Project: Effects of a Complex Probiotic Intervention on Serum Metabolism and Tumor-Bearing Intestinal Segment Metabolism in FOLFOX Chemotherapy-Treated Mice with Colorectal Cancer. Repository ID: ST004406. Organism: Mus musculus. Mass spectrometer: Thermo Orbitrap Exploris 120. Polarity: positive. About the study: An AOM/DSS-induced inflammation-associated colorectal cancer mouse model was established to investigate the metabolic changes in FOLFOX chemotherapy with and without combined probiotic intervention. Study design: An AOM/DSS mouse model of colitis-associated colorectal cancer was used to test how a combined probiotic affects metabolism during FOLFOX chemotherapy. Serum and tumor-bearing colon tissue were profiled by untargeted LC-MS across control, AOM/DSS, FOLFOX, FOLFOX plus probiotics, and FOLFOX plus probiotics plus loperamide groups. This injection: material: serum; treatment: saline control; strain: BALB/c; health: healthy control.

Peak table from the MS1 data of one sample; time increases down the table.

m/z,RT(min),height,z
958.086,2.90,1.0e5,2
177.087,2.90,7.9e4,-
147.113,2.92,2.7e6,-
395.526,2.92,2.4e6,-
270.010,2.92,1.4e6,-
582.546,2.92,1.0e6,1
106.086,2.92,9.8e5,-
398.020,2.92,9.7e5,-
457.532,2.92,9.2e5,1
520.039,2.92,7.3e5,1
397.021,2.92,6.9e5,-
396.524,2.92,6.6e5,-
244.108,2.92,6.6e5,1
180.087,2.92,6.2e5,-
332.517,2.92,5.9e5,-
152.071,2.92,5.0e5,-
664.030,2.92,4.9e5,1
250.080,2.92,4.6e5,-
574.559,2.92,4.3e5,2
789.047,2.92,4.3e5,1
198.097,2.92,4.3e5,-
160.037,2.92,3.5e5,-
99.092,2.92,3.4e5,-
914.060,2.92,3.0e5,-
575.557,2.92,3.0e5,-
266.054,2.92,2.9e5,-
168.077,2.92,2.9e5,-
352.129,2.92,2.8e5,-
583.047,2.92,2.8e5,-
271.007,2.92,2.3e5,-
144.065,2.92,2.0e5,-
520.540,2.92,1.9e5,-
386.146,2.92,1.6e5,-
137.071,2.93,2.5e6,1
344.032,2.93,1.7e6,1
469.047,2.93,1.4e6,-
390.105,2.93,1.3e6,-
383.116,2.93,9.3e5,1
276.101,2.93,7.7e5,-
328.055,2.93,7.3e5,-
524.096,2.93,7.0e5,-
453.069,2.93,4.2e5,-
288.983,2.93,3.8e5,-
153.088,2.93,3.7e5,-
282.013,2.93,3.4e5,-
531.029,2.93,2.2e5,-
330.010,2.93,2.0e5,-
244.079,2.93,1.8e5,-
202.108,2.93,1.7e5,-
307.026,2.93,1.6e5,-
459.102,2.93,1.6e5,-
126.055,2.93,1.1e5,-
330.098,2.93,1.0e5,-
397.079,2.93,9.8e4,-
158.996,2.93,9.5e4,-
323.000,2.93,9.1e4,-
202.069,2.93,6.4e4,-
406.079,2.94,1.2e6,-
243.095,2.94,5.6e5,-
74.024,2.94,4.7e5,-
263.074,2.94,4.7e5,-
111.017,2.94,4.1e5,-
180.049,2.94,3.2e5,-
386.124,2.94,1.7e5,-
302.085,2.94,1.5e5,-
188.103,2.94,1.5e5,-
579.151,2.94,1.1e5,-
286.090,2.94,1.1e5,-
184.045,2.94,7.8e4,-
309.043,2.94,7.5e4,-
457.162,2.94,6.7e4,-
127.098,2.95,1.8e6,-
359.124,2.95,4.6e5,1
453.285,2.95,2.7e5,-
196.097,2.95,2.6e5,-
595.126,2.95,1.7e5,-
349.073,2.95,1.4e5,-
232.118,2.95,1.4e5,-
288.087,2.95,1.3e5,-
363.090,2.95,1.3e5,-
145.108,2.95,1.2e5,-
136.062,2.95,1.1e5,-
279.048,2.95,9.6e4,-
230.063,2.95,9.6e4,-
292.127,2.95,8.6e4,-
122.044,2.95,8.2e4,-
138.102,2.95,8.0e4,-
321.116,2.96,1.1e6,-
169.058,2.96,5.1e5,-
269.111,2.96,4.8e5,-
184.090,2.96,4.4e5,1
112.087,2.96,3.0e5,-
285.085,2.96,2.4e5,-
241.080,2.96,1.9e5,-
429.058,2.96,1.6e5,-
169.986,2.96,1.6e5,-
73.078,2.96,1.4e5,-
318.059,2.96,1.4e5,-
185.960,2.96,1.3e5,-
257.081,2.96,1.2e5,-
123.044,2.96,1.2e5,-
157.083,2.96,1.2e5,-
145.134,2.96,1.1e5,-
378.129,2.96,1.1e5,-
171.113,2.96,7.1e4,-
184.003,2.96,6.9e4,-
432.280,2.96,6.5e4,-
614.484,2.96,6.5e4,-
162.112,2.97,1.5e6,-
216.054,2.97,4.6e5,-
146.081,2.97,4.5e5,-
262.165,2.97,4.3e5,-
277.089,2.97,3.6e5,-
314.139,2.97,3.2e5,-
196.023,2.97,3.1e5,-
129.066,2.97,3.0e5,-
356.147,2.97,2.3e5,-
232.154,2.97,2.2e5,-
234.027,2.97,2.1e5,-
200.077,2.97,2.0e5,-
273.112,2.97,1.8e5,-
183.085,2.97,1.6e5,-
497.319,2.97,1.1e5,-
172.097,2.97,1.1e5,-
238.086,2.97,1.1e5,-
80.050,2.97,1.1e5,-
309.138,2.97,9.8e4,-
116.986,2.97,9.6e4,-
337.142,2.97,8.9e4,-
379.064,2.97,8.8e4,-
180.978,2.97,8.6e4,-
307.044,2.97,8.6e4,-
158.972,2.97,8.6e4,-
228.098,2.97,8.0e4,-
236.022,2.97,7.3e4,-
388.254,2.97,7.0e4,-
408.180,2.97,6.9e4,-
228.196,2.97,6.8e4,-
378.240,2.97,6.5e4,-
157.975,2.97,6.3e4,-
144.102,2.98,1.7e6,-
293.063,2.98,1.6e6,-
130.097,2.98,1.5e6,1
188.128,2.98,9.5e5,1
375.098,2.98,7.1e5,1
446.136,2.98,3.7e5,1
200.023,2.98,3.1e5,-
274.274,2.98,2.9e5,1
402.098,2.98,2.2e5,-
189.160,2.98,2.2e5,-
142.086,2.98,1.6e5,-
197.140,2.98,1.2e5,-
141.005,2.98,1.1e5,-
473.135,2.98,1.1e5,-
279.093,2.98,9.0e4,-
492.203,2.98,8.9e4,-
331.061,2.98,6.8e4,-
203.150,2.98,6.8e4,-
315.093,3.00,1.3e6,-
318.191,3.00,1.1e6,-
199.059,3.00,3.2e5,-
380.256,3.00,3.0e5,1
180.102,3.00,2.5e5,-
178.024,3.00,2.2e5,-
121.105,3.00,1.3e5,-
182.081,3.01,1.6e6,-
241.155,3.01,1.2e6,-
267.110,3.01,8.2e5,-
205.121,3.01,4.1e5,-
165.055,3.01,1.8e5,-
279.110,3.02,1.2e6,-
294.929,3.02,1.1e6,-
257.993,3.02,6.4e5,-
278.952,3.02,4.7e5,-
85.029,3.02,4.6e5,-
429.887,3.02,4.5e5,-
347.941,3.02,4.0e5,-
585.909,3.02,3.7e5,-
201.934,3.02,3.1e5,-
295.949,3.02,3.1e5,-
249.964,3.02,2.8e5,-
293.973,3.02,2.8e5,-
350.896,3.02,2.7e5,-
527.866,3.02,2.5e5,-
324.082,3.02,2.2e5,-
226.105,3.02,2.2e5,-
256.982,3.02,1.9e5,-
314.845,3.02,1.4e5,-
418.212,3.02,1.2e5,-
313.900,3.02,1.1e5,-
411.877,3.02,1.1e5,-
365.157,3.02,8.6e4,-
591.387,3.02,7.7e4,-
133.079,3.02,7.7e4,-
633.987,3.03,3.0e6,-
389.952,3.03,1.6e6,1
544.175,3.03,1.4e6,-
316.920,3.03,1.2e6,-
392.906,3.03,1.1e6,1
218.943,3.03,1.0e6,-
